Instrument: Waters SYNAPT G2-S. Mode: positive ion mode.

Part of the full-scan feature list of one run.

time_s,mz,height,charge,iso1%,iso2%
375,461.0803,3.4e3,-,-,-
375,575.2751,1.9e3,-,-,-
375,667.3321,1.4e3,-,-,-
375,214.9168,1.3e3,-,-,-
379,307.0793,6.4e3,-,-,-
379,533.2795,3.5e3,-,-,-
379,601.3079,3.3e3,-,-,-
379,494.2585,2.8e3,-,-,-
379,638.3017,2.1e3,-,-,-
379,137.9876,2.0e3,-,-,-
379,167.9170,1.8e3,-,-,-
379,592.2943,1.8e3,-,-,-
379,598.2807,1.8e3,-,-,-
379,545.2795,1.8e3,-,-,-
379,575.2942,1.7e3,-,-,-
379,680.3099,1.7e3,-,-,-
379,208.9433,1.6e3,-,-,-
379,620.3296,1.5e3,-,-,-
384,789.3724,8.7e3,1,39,-
384,195.9117,2.1e3,-,-,-
384,570.2966,2.0e3,-,-,-
384,536.2635,1.9e3,-,-,-
384,644.3196,1.8e3,-,-,-
384,578.2793,1.7e3,-,-,-
384,522.2655,1.3e3,-,-,-
384,631.3269,1.3e3,-,-,-
388,789.3819,9.7e3,1,35,-
388,767.3949,9.5e3,-,-,-
388,147.0767,2.6e3,-,-,-
388,592.2829,2.1e3,-,-,-
388,544.2679,2.0e3,-,-,-
388,742.3590,1.9e3,-,-,-
388,536.2862,1.8e3,-,-,-
388,548.2784,1.7e3,-,-,-
388,478.2599,1.6e3,-,-,-
388,649.3271,1.5e3,-,-,-
388,679.3329,1.5e3,-,-,-
388,699.3358,1.4e3,-,-,-
388,546.2734,1.3e3,-,-,-
391,215.1249,6.1e3,-,-,-
391,632.3103,5.5e3,-,-,-
391,303.1076,4.7e3,-,-,-
391,708.3390,2.4e3,1,52,-
391,541.2871,2.1e3,-,-,-
391,557.2898,1.9e3,-,-,-
391,468.2348,1.8e3,-,-,-
391,744.3666,1.6e3,-,-,-
391,788.8751,1.4e3,-,-,-
391,552.2699,1.4e3,-,-,-
391,840.3979,1.1e3,-,-,-
396,638.3389,7.9e3,-,-,-
396,759.7285,5.5e3,3,134,-
396,782.3783,4.9e3,-,-,-
396,774.3832,3.3e3,3,108,-
396,455.2279,2.5e3,-,-,-
396,793.3700,2.2e3,-,-,-
396,787.3763,2.2e3,-,-,-
396,760.7338,2.0e3,-,-,-
396,226.1048,2.0e3,-,-,-
396,308.0859,1.8e3,-,-,-
396,567.3067,1.5e3,-,-,-
396,675.3227,1.3e3,-,-,-
396,620.2962,1.2e3,-,-,-
400,782.0453,8.7e3,-,-,-
400,685.3388,7.7e3,-,-,-
400,789.7091,3.7e3,-,-,-
400,788.8882,2.9e3,1,68,-
400,603.2701,2.6e3,-,-,-
400,528.2547,2.5e3,-,-,-
400,775.3838,2.2e3,-,-,-
400,682.3185,2.1e3,-,-,-
400,705.3250,1.9e3,-,-,-
400,712.8125,1.8e3,-,-,-
400,630.3035,1.6e3,-,-,-
400,706.3373,1.4e3,-,-,-
400,800.3818,1.3e3,-,-,-
405,504.2762,5.2e3,-,-,-
405,581.2828,5.2e3,-,-,-
405,516.7634,4.5e3,-,-,-
405,499.7516,4.3e3,-,-,-
405,830.1213,3.5e3,-,-,-
405,687.3131,2.5e3,-,-,-
405,601.2983,2.2e3,-,-,-
405,585.2735,1.8e3,-,-,-
405,823.4010,1.8e3,-,-,-
405,639.3025,1.6e3,-,-,-
405,477.0461,1.6e3,-,-,-
405,714.3242,1.3e3,-,-,-
405,569.2692,1.2e3,-,-,-
409,461.2539,8.7e3,-,-,-
409,130.9666,3.2e3,-,-,-
409,788.1558,3.1e3,-,-,-
409,626.3068,2.9e3,-,-,-
409,699.3505,2.0e3,-,-,-
409,586.7866,1.6e3,-,-,-
409,623.3064,1.6e3,-,-,-
409,700.3438,1.5e3,-,-,-
414,572.7808,5.3e3,-,-,-
414,620.3119,5.0e3,-,-,-
414,540.2704,3.8e3,-,-,-
414,653.2828,2.7e3,-,-,-
414,809.1535,2.5e3,-,-,-
414,709.3487,2.3e3,-,-,-
414,796.3724,2.3e3,-,-,-
414,702.3282,2.1e3,-,-,-
414,678.3234,2.1e3,-,-,-
414,611.3054,2.1e3,-,-,-
414,722.3528,1.9e3,-,-,-
414,413.2639,1.6e3,-,-,-
417,773.3913,9.6e3,-,-,-
417,663.3364,8.3e3,-,-,-
417,631.1240,6.2e3,-,-,-
417,616.3171,6.1e3,-,-,-
417,112.9561,4.7e3,-,-,-
417,773.2243,4.4e3,3,110,-
417,708.3557,3.3e3,-,-,-
417,596.3087,3.0e3,-,-,-
417,578.9557,2.8e3,-,-,-
417,526.2658,2.5e3,-,-,-
417,346.2205,2.2e3,-,-,-
417,779.3476,1.9e3,-,-,-
417,558.3037,1.7e3,-,-,-
417,662.3322,1.7e3,-,-,-
417,666.3421,1.4e3,-,-,-
421,666.3199,2.9e3,-,-,-
421,596.2940,2.6e3,-,-,-
421,749.3682,2.5e3,-,-,-
421,783.3811,2.4e3,-,-,-
421,713.3362,2.0e3,-,-,-
421,724.3495,1.9e3,-,-,-
421,647.3198,1.8e3,-,-,-
426,760.3651,3.3e3,-,-,-
426,583.2947,2.6e3,-,-,-
426,695.3524,2.6e3,-,-,-
426,733.3557,2.1e3,-,-,-
426,497.2577,2.1e3,-,-,-
426,673.3462,1.8e3,-,-,-
426,803.3866,1.8e3,-,-,-
426,730.3440,1.7e3,-,-,-
426,752.3565,1.6e3,-,-,-
430,759.9647,2.9e3,-,-,-
430,620.6530,2.6e3,-,-,-
430,635.3056,2.4e3,-,-,-
430,672.3089,1.8e3,-,-,-
430,714.3412,1.7e3,-,-,-
430,726.3407,1.6e3,-,-,-
435,793.5752,5.7e3,-,-,-
435,517.7646,5.4e3,2,33,-
435,586.2943,4.5e3,-,-,-
435,716.3656,3.1e3,-,-,-
435,555.2863,2.9e3,-,-,-
435,736.3503,2.9e3,-,-,-
435,763.3552,2.9e3,-,-,-
435,685.3212,2.8e3,-,-,-
435,679.3278,2.7e3,-,-,-
435,766.3617,1.8e3,-,-,-
435,139.9880,1.5e3,-,-,-
435,704.3477,1.5e3,-,-,-
439,616.2980,9.5e3,-,-,-
439,517.5130,9.4e3,-,-,-
439,793.3799,8.5e3,-,-,-
439,793.1777,8.1e3,-,-,-
439,791.3656,6.8e3,-,-,-
439,689.3487,6.5e3,-,-,-
439,617.3139,4.6e3,-,-,-
439,690.0141,3.9e3,-,-,-
439,718.3693,3.8e3,-,-,-
439,544.2815,3.4e3,-,-,-
439,793.7754,3.3e3,-,-,-
439,791.1770,3.1e3,-,-,-
439,133.0611,2.5e3,-,-,-
439,748.3527,2.5e3,-,-,-
439,787.3592,2.2e3,-,-,-
444,792.9779,5.8e3,-,-,-
444,769.3490,3.9e3,1,46,-
444,767.3738,2.6e3,-,-,-
444,646.3249,2.6e3,-,-,-
444,717.3426,2.6e3,-,-,-
444,755.5656,2.5e3,-,-,-
444,636.3109,2.3e3,-,-,-
444,583.3103,2.0e3,-,-,-
447,640.8137,4.0e3,-,-,-
447,621.3225,4.0e3,-,-,-
447,476.2435,3.5e3,-,-,-
447,806.3761,2.9e3,-,-,-
447,783.8537,2.7e3,2,103,-
447,669.3226,1.9e3,-,-,-
451,626.3172,4.5e3,-,-,-
451,652.3048,4.1e3,-,-,-
451,736.1559,4.1e3,-,-,-
451,707.3453,4.1e3,-,-,-
451,784.3711,3.7e3,1,66,-
451,600.2977,3.2e3,-,-,-
456,619.1907,9.7e3,-,-,-
456,592.1789,8.4e3,-,-,-
456,619.0669,8.3e3,-,-,-
456,722.8644,8.0e3,-,-,-
456,576.2971,6.9e3,-,-,-
456,562.2910,6.8e3,-,-,-
456,668.3438,6.7e3,-,-,-
